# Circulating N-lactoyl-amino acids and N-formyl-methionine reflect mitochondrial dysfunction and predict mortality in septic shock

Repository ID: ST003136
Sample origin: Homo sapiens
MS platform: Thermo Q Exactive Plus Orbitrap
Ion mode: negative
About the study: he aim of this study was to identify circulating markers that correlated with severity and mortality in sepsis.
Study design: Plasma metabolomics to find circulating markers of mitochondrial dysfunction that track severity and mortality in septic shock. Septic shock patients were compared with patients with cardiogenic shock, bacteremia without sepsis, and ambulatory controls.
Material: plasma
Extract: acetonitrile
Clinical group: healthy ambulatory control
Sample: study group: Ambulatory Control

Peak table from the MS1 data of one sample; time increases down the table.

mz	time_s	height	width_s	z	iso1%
326.041	295	4.4e4	5	-	-
288.975	295	4.2e4	5	-	-
80.965	295	3.2e4	5	-	-
164.000	296	2.5e5	9	-	-
158.046	296	2.2e5	7	-	-
292.140	296	1.9e5	13	-	-
298.160	296	1.8e5	15	-	-
185.057	296	1.6e5	8	-	-
353.007	296	1.2e5	9	-	-
357.110	296	1.1e5	5	-	-
310.997	296	9.5e4	7	-	-
297.973	296	8.3e4	6	-	-
145.051	296	6.3e4	21	-	-
200.986	296	6.3e4	15	-	-
207.990	296	5.3e4	8	-	-
500.004	296	4.6e4	5	-	-
328.963	296	4.6e4	7	-	-
169.062	298	2.2e5	9	-	-
208.985	298	1.6e5	6	-	-
452.138	298	1.4e5	5	-	-
246.003	298	8.9e4	6	-	-
98.949	298	8.0e4	9	-	-
108.021	298	4.3e4	6	-	-
211.098	298	4.0e4	8	-	-
460.143	298	3.2e4	6	-	-
229.951	298	2.7e4	7	-	-
293.069	299	3.4e5	5	-	-
181.009	299	1.5e5	15	-	-
158.119	299	1.0e5	6	-	-
97.041	300	2.6e5	139	-	-
288.014	300	2.6e5	7	-	-
299.089	300	2.4e5	5	-	-
181.966	300	2.2e5	6	-	-
261.029	300	2.0e5	7	-	-
116.973	300	1.7e5	5	-	-
193.018	300	1.3e5	8	-	-
245.043	300	1.3e5	6	-	-
332.130	300	9.8e4	6	-	-
213.113	300	8.6e4	5	-	-
210.038	300	8.4e4	12	-	-
183.963	300	6.8e4	11	-	-
132.020	300	5.6e4	53	-	-
90.019	301	7.5e5	4	-	-
131.035	301	7.3e5	4	-	-
360.097	301	3.9e5	9	-	-
128.072	301	3.9e5	6	-	-
264.035	301	2.4e5	8	-	-
366.118	301	2.4e5	5	-	-
173.046	301	2.0e5	8	-	-
125.024	301	1.9e5	4	-	-
370.017	301	9.4e4	7	-	-
286.017	301	6.5e4	6	-	-
125.007	302	7.2e5	7	-	-
291.103	302	7.0e5	9	-	-
278.062	302	4.5e5	5	-	-
305.023	302	3.3e5	10	-	-
202.072	302	3.2e5	6	-	-
326.146	302	2.8e5	7	-	-
173.093	302	2.7e5	6	-	-
115.053	302	2.4e5	5	-	-
108.030	302	1.8e5	12	-	-
312.087	302	1.6e5	6	-	-
99.020	302	1.2e5	69	-	-
306.087	302	1.1e5	6	-	-
87.020	302	1.1e5	10	-	-
340.071	302	1.1e5	13	-	-
81.953	302	9.6e4	6	-	-
112.040	302	8.3e4	29	-	-
387.026	302	6.7e4	7	-	-
106.981	302	6.3e4	6	-	-
285.083	303	7.5e5	9	-	-
287.052	303	5.4e5	6	-	-
73.020	303	4.9e5	5	-	-
187.072	303	4.7e5	7	-	-
217.048	303	4.1e5	7	-	-
179.046	303	4.1e5	10	-	-
296.135	303	3.2e5	8	-	-
125.004	303	3.1e5	7	-	-
132.067	303	2.9e5	6	-	-
332.166	303	2.8e5	7	-	-
122.028	303	2.7e5	5	-	-
302.155	303	2.6e5	6	-	-
309.088	303	1.9e5	7	-	-
353.157	303	1.9e5	5	-	-
346.091	303	1.8e5	8	-	-
185.057	303	1.8e5	6	-	-
389.085	303	1.5e5	6	-	-
359.177	303	1.4e5	6	-	-
369.121	303	9.1e4	5	-	-
345.016	303	9.0e4	5	-	-
124.003	305	5.7e5	7	-	-
272.098	305	4.7e5	12	-	-
269.088	305	4.4e5	10	-	-
275.108	305	4.2e5	12	-	-
124.004	305	4.1e5	5	-	-
111.020	305	3.1e5	8	-	-
356.158	305	3.0e5	5	-	-
253.081	305	2.9e5	6	-	-
264.073	305	2.2e5	9	-	-
270.093	305	1.9e5	14	-	-
320.112	305	1.7e5	9	-	-
246.981	305	1.4e5	9	-	-
314.091	305	1.3e5	16	-	-
199.007	305	1.3e5	18	-	-
328.985	305	1.2e5	6	-	-
313.104	305	1.1e5	10	-	-
175.061	305	9.9e4	17	-	-
317.118	305	9.5e4	12	-	-
134.046	305	8.1e4	8	-	-
107.045	305	6.8e4	7	-	-
179.048	306	7.1e5	10	-	-
278.118	306	4.9e5	10	-	-
313.114	306	4.7e5	6	-	-
120.057	306	4.4e5	12	-	-
319.134	306	4.4e5	5	-	-
127.001	306	4.2e5	14	-	-
219.046	306	2.7e5	7	-	-
128.005	306	2.5e5	14	-	-
225.054	306	2.1e5	17	-	-
74.022	306	2.1e5	10	-	-
84.009	306	2.0e5	13	-	-
118.045	306	1.9e5	13	-	-
334.127	306	1.5e5	12	-	-
126.028	306	1.4e5	10	-	-
331.146	306	1.2e5	8	-	-
156.067	306	1.1e5	12	-	-
160.007	306	1.0e5	16	-	-
261.092	306	9.7e4	6	-	-
165.019	306	9.5e4	15	-	-
185.047	306	9.5e4	8	-	-
328.107	306	9.0e4	7	-	-
112.999	306	8.3e4	19	-	-
375.141	306	7.0e4	9	-	-
299.099	307	7.3e5	5	-	-
404.708	307	5.1e5	7	-	-
246.101	307	4.2e5	12	-	-
423.176	307	4.1e5	5	-	-
145.062	307	3.7e5	14	-	-
99.045	307	3.3e5	13	-	-
417.155	307	3.1e5	5	-	-
371.127	307	2.7e5	16	-	-
318.114	307	2.6e5	8	-	-
321.080	307	2.5e5	16	-	-
312.094	307	2.5e5	9	-	-
491.729	307	2.2e5	5	-	-
178.977	307	2.1e5	8	-	-
184.993	307	1.9e5	12	-	-
310.658	307	1.7e5	8	-	-
185.159	307	1.4e5	9	-	-
172.073	307	1.2e5	9	-	-
307.084	307	1.1e5	13	-	-
309.132	307	1.0e5	10	-	-
116.026	307	9.7e4	17	-	-
138.056	307	9.4e4	10	-	-
164.028	307	7.7e4	9	-	-
182.064	307	7.2e4	10	-	-
401.698	308	5.1e5	6	2	50
494.740	308	4.5e5	5	-	-
311.666	308	4.2e5	6	-	-
339.141	308	4.2e5	6	-	-
345.161	308	4.0e5	7	-	-
317.130	308	3.4e5	5	-	-
319.115	308	3.1e5	5	-	-
139.051	308	2.8e5	5	-	-
327.101	308	2.3e5	15	-	-
277.087	308	2.1e5	14	-	-
101.021	308	1.9e5	9	-	-
205.052	308	1.8e5	14	-	-
401.076	308	1.5e5	13	-	-
303.112	308	1.4e5	13	-	-
207.051	308	1.3e5	13	-	-
92.026	308	1.2e5	22	-	-
110.025	308	9.5e4	22	-	-
86.970	308	9.1e4	8	-	-
128.010	308	6.6e4	13	-	-
329.109	309	7.1e5	10	-	-
171.066	309	5.2e5	6	-	-
407.096	309	3.0e5	13	-	-
227.079	309	2.6e5	12	-	-
120.045	309	2.5e5	12	-	-
215.042	309	2.0e5	16	-	-
349.145	309	1.9e5	6	-	-
413.116	309	1.6e5	12	-	-
554.193	309	1.1e5	18	-	-
94.030	309	9.0e4	14	-	-
211.073	309	8.1e4	12	-	-
99.009	310	7.0e5	13	-	-
316.117	310	6.4e5	5	-	-
97.030	310	6.1e5	13	-	-
102.046	310	6.1e5	10	-	-
225.062	310	5.9e5	12	-	-
310.098	310	5.8e5	6	1	22
231.082	310	5.7e5	12	-	-
364.137	310	5.4e5	12	-	-
156.027	310	5.3e5	14	-	-
370.157	310	5.2e5	12	-	-
112.017	310	5.1e5	10	-	-
77.016	310	4.8e5	13	-	-
110.045	310	4.4e5	12	-	-
261.059	310	4.1e5	13	-	-
117.033	310	4.1e5	12	-	-
94.039	310	3.7e5	10	-	-
135.048	310	3.6e5	12	-	-
378.140	310	3.2e5	13	-	-
267.079	310	2.9e5	14	-	-
88.040	310	2.8e5	6	-	-
86.052	310	2.7e5	10	-	-
247.102	310	2.7e5	13	-	-
169.070	310	2.6e5	13	-	-
183.061	310	2.1e5	13	-	-
114.992	310	2.0e5	12	-	-
81.035	310	2.0e5	10	-	-
91.059	310	2.0e5	10	-	-
153.059	310	2.0e5	13	-	-
107.042	310	1.9e5	12	-	-
99.028	310	1.7e5	12	-	-
151.059	310	1.7e5	10	-	-
343.124	310	1.5e5	6	-	-
171.027	310	1.3e5	12	-	-
115.002	310	8.6e4	19	-	-
134.036	310	7.5e4	17	-	-
76.040	312	7.7e5	13	-	-
153.017	312	6.3e5	14	-	-
115.040	312	5.6e5	14	-	-
117.019	312	3.8e5	19	-	-
107.035	312	3.2e5	13	-	-
104.062	312	2.9e5	12	-	-
547.169	312	2.3e5	15	-	-
76.028	312	1.9e5	9	-	-
201.038	312	1.8e5	13	-	-
204.051	312	1.5e5	13	-	-
387.122	312	1.4e5	8	-	-
210.071	312	1.3e5	8	-	-
249.069	312	1.3e5	12	-	-
411.129	312	1.3e5	9	-	-
347.129	312	1.0e5	5	-	-
146.025	312	9.0e4	33	-	-
157.037	312	8.2e4	11	-	-
439.161	312	8.0e4	6	-	-
324.073	313	5.4e5	5	-	-
559.209	313	4.8e5	15	-	-
315.093	313	4.4e5	8	-	-
321.113	313	4.4e5	8	-	-
375.130	313	3.8e5	14	-	-
282.120	313	3.7e5	5	-	-
130.051	313	3.4e5	14	-	-
282.084	313	3.1e5	6	-	-
215.067	313	2.1e5	7	-	-
186.077	313	2.1e5	7	-	-
91.004	313	1.9e5	10	-	-
517.205	313	1.9e5	6	-	-
221.062	313	1.9e5	13	-	-
565.229	313	1.9e5	15	-	-
293.176	313	1.6e5	22	-	-
558.211	313	1.5e5	20	-	-
133.014	313	1.3e5	23	-	-
111.009	313	1.2e5	20	-	-
174.037	313	1.2e5	15	-	-
113.993	313	1.1e5	12	-	-
330.113	313	1.1e5	17	-	-
178.974	313	9.0e4	14	-	-
113.989	313	7.8e4	8	-	-
211.061	313	7.5e4	11	-	-
259.077	314	5.7e5	15	-	-
553.189	314	5.7e5	16	-	-
253.057	314	5.1e5	15	-	-
193.072	314	2.1e5	5	-	-
377.146	314	1.9e5	15	-	-
381.150	314	1.6e5	13	-	-
552.192	314	1.5e5	16	-	-
162.041	314	1.2e5	13	-	-
178.072	314	1.0e5	21	-	-
235.020	314	9.7e4	14	-	-
118.051	314	9.3e4	6	-	-
265.093	315	4.4e5	6	-	-
132.067	315	3.1e5	5	-	-
342.120	315	3.0e5	8	-	-
348.140	315	2.7e5	5	-	-
125.018	315	2.5e5	5	-	-
109.041	315	1.1e5	17	-	-
138.020	315	7.0e4	14	-	-
275.054	315	5.7e4	6	-	-
271.006	316	6.6e5	6	-	-
158.082	316	3.8e5	6	-	-
464.208	316	3.3e5	4	-	-
337.095	316	3.2e5	7	-	-
160.089	316	3.1e5	5	-	-
331.027	316	2.6e5	6	-	-
172.025	316	1.9e5	5	-	-
114.934	316	1.6e5	9	-	-
175.025	316	1.0e5	11	-	-
226.084	316	6.8e4	12	-	-
176.056	316	6.5e4	10	-	-
145.014	317	7.1e5	6	-	-
96.021	317	6.6e5	6	-	-
189.003	317	5.9e5	7	-	-
183.029	317	5.7e5	6	-	-
256.991	317	5.0e5	7	-	-
159.066	317	4.5e5	7	-	-
278.981	317	3.9e5	5	-	-
372.042	317	3.8e5	5	-	-
285.002	317	3.2e5	5	-	-
343.115	317	3.0e5	6	-	-
373.005	317	2.8e5	5	-	-
142.051	317	2.7e5	6	-	-
96.960	317	2.5e5	6	-	-
343.995	317	2.3e5	6	-	-
225.088	317	1.6e5	7	-	-
112.999	317	1.2e5	7	-	-
174.041	317	1.1e5	6	-	-
122.025	317	9.2e4	26	-	-
126.905	317	8.5e4	7	-	-
156.001	317	6.1e4	10	-	-
209.067	319	4.8e5	6	-	-
200.986	319	3.9e5	6	-	-
117.929	319	3.1e5	9	-	-
211.028	319	1.3e5	8	-	-
187.098	319	1.1e5	5	-	-
439.034	319	1.1e5	5	-	-
173.045	319	8.3e4	10	-	-
123.008	319	7.2e4	7	-	-
135.045	319	3.6e4	8	-	-
329.099	320	7.7e5	5	-	-
129.019	320	3.8e5	26	-	-
191.020	320	3.6e5	12	-	-
147.030	320	3.6e5	24	-	-
144.030	320	3.4e5	6	-	-
353.009	320	3.1e5	6	-	-
322.083	320	3.0e5	5	-	-
224.980	320	2.1e5	5	-	-
328.104	320	2.0e5	5	-	-
194.906	320	1.6e5	5	-	-
106.041	320	6.7e4	11	-	-
129.092	320	6.1e4	12	-	-
114.936	320	5.7e4	14	-	-
157.087	320	4.8e4	5	-	-
160.062	321	3.4e5	5	-	-
286.980	321	1.5e5	6	-	-
264.998	321	1.2e5	7	-	-
135.036	321	1.2e5	4	-	-
135.971	321	3.0e4	6	-	-
157.062	322	3.7e5	5	-	-
278.929	322	9.7e4	8	-	-
126.031	322	3.4e4	5	-	-
94.981	324	3.3e5	13	-	-
84.009	324	1.7e5	5	-	-
95.986	324	9.0e4	6	-	-
72.970	324	4.4e4	5	-	-
181.072	325	1.9e5	5	-	-
247.023	325	7.8e4	5	-	-
448.847	325	7.3e4	5	-	-
254.891	325	5.3e4	6	-	-
337.054	326	6.6e5	5	-	-
156.924	326	5.8e5	5	-	-
343.074	326	5.8e5	5	-	-
200.033	326	5.3e5	5	-	-
187.001	326	3.6e5	6	-	-
190.011	326	3.3e5	8	-	-
244.113	326	1.8e5	6	-	-
143.978	326	1.7e5	14	-	-
283.054	326	1.4e5	4	-	-
435.031	326	1.1e5	7	-	-
441.052	326	1.1e5	5	-	-
214.049	326	1.0e5	5	-	-
168.991	326	9.6e4	5	-	-
217.012	326	9.6e4	6	-	-
172.001	326	9.0e4	6	-	-
394.859	326	7.9e4	8	-	-
122.025	326	7.2e4	6	-	-
127.015	326	6.5e4	11	-	-
127.051	326	5.1e4	6	-	-
492.837	326	5.0e4	5	-	-
336.971	327	7.3e5	13	1	16
550.878	327	6.4e5	13	1	15
157.013	327	5.5e5	7	-	-
434.948	327	5.2e5	7	-	-
156.980	327	5.0e5	14	-	-
238.994	327	4.7e5	13	-	-
132.947	327	3.7e5	14	-	-
436.906	327	2.2e5	12	-	-
532.925	327	2.2e5	7	-	-
143.970	327	2.1e5	14	-	-
139.994	327	1.4e5	19	-	-
181.002	327	1.3e5	13	-	-
258.964	327	1.2e5	13	-	-
436.947	327	1.1e5	10	-	-
630.902	327	1.1e5	5	-	-
644.801	327	9.3e4	14	-	-
510.885	327	9.3e4	13	-	-
742.777	327	8.7e4	13	-	-
143.108	327	8.5e4	17	-	-
130.931	327	5.6e4	7	-	-
335.930	328	7.8e5	12	1	11
588.834	328	7.7e5	13	1	13
744.853	328	7.0e5	7	1	17
490.857	328	6.2e5	15	1	9
784.788	328	5.8e5	8	1	19
97.977	328	5.3e5	13	-	-
356.940	328	4.8e5	12	-	-
338.929	328	4.0e5	12	-	-
